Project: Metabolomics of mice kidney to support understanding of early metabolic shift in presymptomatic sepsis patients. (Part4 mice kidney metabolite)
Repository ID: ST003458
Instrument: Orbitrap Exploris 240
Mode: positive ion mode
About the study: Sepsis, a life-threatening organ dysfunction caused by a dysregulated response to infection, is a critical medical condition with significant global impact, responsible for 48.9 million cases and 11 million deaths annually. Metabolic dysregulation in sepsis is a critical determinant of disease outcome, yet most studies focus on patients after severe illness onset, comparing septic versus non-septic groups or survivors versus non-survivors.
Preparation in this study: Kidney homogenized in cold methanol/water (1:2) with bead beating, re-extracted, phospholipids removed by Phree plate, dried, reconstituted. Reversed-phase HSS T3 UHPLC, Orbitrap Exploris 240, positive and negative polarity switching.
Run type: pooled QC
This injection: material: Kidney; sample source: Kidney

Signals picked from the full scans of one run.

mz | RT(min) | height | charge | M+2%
355.137 | 7.43 | 1.2e6 | - | -
856.822 | 7.43 | 8.0e5 | - | -
744.688 | 7.43 | 5.8e5 | - | -
856.700 | 7.43 | 5.2e5 | 2 | -
685.659 | 7.43 | 4.2e5 | - | -
762.179 | 7.43 | 3.9e5 | - | -
857.073 | 7.43 | 3.7e5 | - | -
104.963 | 7.43 | 2.4e5 | - | -
350.181 | 7.44 | 1.9e6 | - | -
663.559 | 7.44 | 1.6e6 | - | -
762.072 | 7.44 | 1.5e6 | - | -
875.332 | 7.44 | 1.2e6 | - | -
700.468 | 7.44 | 1.1e6 | - | -
761.907 | 7.44 | 7.6e5 | - | -
753.726 | 7.44 | 5.6e5 | - | -
753.839 | 7.44 | 5.1e5 | - | -
728.206 | 7.45 | 1.8e6 | - | -
778.074 | 7.45 | 1.8e6 | - | -
778.184 | 7.45 | 1.8e6 | - | -
700.367 | 7.45 | 1.4e6 | - | -
777.962 | 7.45 | 1.3e6 | 3 | -
875.207 | 7.45 | 1.2e6 | - | -
729.008 | 7.45 | 1.2e6 | - | -
910.255 | 7.45 | 1.1e6 | 2 | -
607.173 | 7.45 | 1.0e6 | 3 | -
700.566 | 7.45 | 9.2e5 | - | -
875.080 | 7.45 | 9.1e5 | 2 | -
875.457 | 7.45 | 8.9e5 | - | -
700.267 | 7.45 | 8.7e5 | - | -
820.690 | 7.45 | 8.0e5 | - | -
372.286 | 7.45 | 6.3e5 | - | -
914.483 | 7.45 | 3.6e5 | - | -
543.630 | 7.46 | 1.5e6 | - | -
543.463 | 7.46 | 1.4e6 | - | -
820.438 | 7.46 | 9.5e5 | - | -
664.537 | 7.46 | 4.9e5 | - | -
914.285 | 7.46 | 4.1e5 | - | -
748.421 | 7.47 | 1.7e6 | - | -
309.227 | 7.47 | 1.6e6 | - | -
88.076 | 7.47 | 3.6e5 | - | -
